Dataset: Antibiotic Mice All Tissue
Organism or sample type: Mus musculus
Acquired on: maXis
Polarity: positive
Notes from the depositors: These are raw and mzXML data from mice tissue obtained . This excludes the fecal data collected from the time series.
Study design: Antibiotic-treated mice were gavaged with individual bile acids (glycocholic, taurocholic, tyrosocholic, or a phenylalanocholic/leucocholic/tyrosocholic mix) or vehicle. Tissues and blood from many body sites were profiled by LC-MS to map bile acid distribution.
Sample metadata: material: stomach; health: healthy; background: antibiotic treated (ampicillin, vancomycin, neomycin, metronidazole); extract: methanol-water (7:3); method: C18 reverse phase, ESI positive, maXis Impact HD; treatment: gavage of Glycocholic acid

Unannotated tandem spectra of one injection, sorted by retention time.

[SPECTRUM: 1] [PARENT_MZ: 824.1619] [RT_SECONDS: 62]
{622.028, 100}
{203.139, 32}
{623.034, 12}
{132.101, 8}
{204.141, 5}
//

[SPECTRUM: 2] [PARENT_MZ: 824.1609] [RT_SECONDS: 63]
{622.031, 100}
{203.139, 23}
{623.029, 13}
{132.100, 10}
//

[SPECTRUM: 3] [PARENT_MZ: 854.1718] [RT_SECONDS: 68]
{233.149, 100}
{622.032, 21}
{234.151, 16}
{187.147, 15}
{132.101, 11}
{215.141, 8}
//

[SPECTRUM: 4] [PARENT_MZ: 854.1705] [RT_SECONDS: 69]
{233.148, 100}
{622.027, 36}
{234.151, 12}
{215.142, 9}
{187.142, 9}
//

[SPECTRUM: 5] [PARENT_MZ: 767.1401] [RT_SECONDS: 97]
{622.027, 100}
{623.024, 17}
{146.116, 15}
{540.008, 5}
//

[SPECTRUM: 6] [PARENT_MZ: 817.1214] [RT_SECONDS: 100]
{622.028, 100}
{196.098, 61}
{179.071, 43}
{136.074, 22}
{137.057, 7}
{195.100, 6}
{180.072, 6}
{390.858, 4}
{621.969, 4}
//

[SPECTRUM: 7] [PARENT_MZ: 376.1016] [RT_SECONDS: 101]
{136.062, 100}
{120.082, 16}
{137.061, 14}
{84.079, 7}
{105.072, 6}
{191.020, 6}
{116.986, 6}
{156.040, 6}
{98.986, 6}
{245.884, 5}
{181.062, 5}
{248.001, 5}
{86.095, 5}
{192.091, 5}
{98.099, 5}
{85.031, 5}
{242.107, 5}
{199.037, 5}
//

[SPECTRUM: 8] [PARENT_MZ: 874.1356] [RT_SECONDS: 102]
{253.116, 100}
{622.033, 69}
{166.086, 49}
{254.118, 24}
{623.042, 11}
{207.112, 9}
{544.129, 6}
{255.124, 5}
{604.243, 4}
{186.992, 4}
{708.000, 4}
{208.114, 4}
//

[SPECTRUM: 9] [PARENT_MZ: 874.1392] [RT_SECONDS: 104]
{253.119, 100}
{622.026, 69}
{166.087, 52}
{207.113, 13}
{623.027, 9}
{254.112, 6}
{235.107, 6}
{120.079, 4}
//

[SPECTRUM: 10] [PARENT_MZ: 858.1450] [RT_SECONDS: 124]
{622.030, 100}
{164.075, 30}
{237.122, 29}
{166.086, 15}
{623.035, 12}
{235.110, 12}
{165.079, 8}
{167.093, 8}
{187.107, 6}
{236.107, 4}
{191.116, 4}
{239.035, 4}
{120.065, 4}
//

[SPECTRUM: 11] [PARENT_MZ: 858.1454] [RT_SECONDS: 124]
{622.030, 100}
{237.123, 44}
{166.085, 36}
{623.033, 23}
{167.085, 16}
{235.109, 15}
{164.073, 9}
{104.051, 6}
{238.109, 5}
{191.122, 5}
{621.921, 5}
{237.094, 5}
{236.113, 5}
{204.094, 4}
//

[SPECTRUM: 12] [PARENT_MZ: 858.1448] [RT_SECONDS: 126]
{622.031, 100}
{237.124, 57}
{166.089, 25}
{623.027, 13}
{235.108, 11}
{167.090, 8}
{191.115, 7}
{120.082, 5}
//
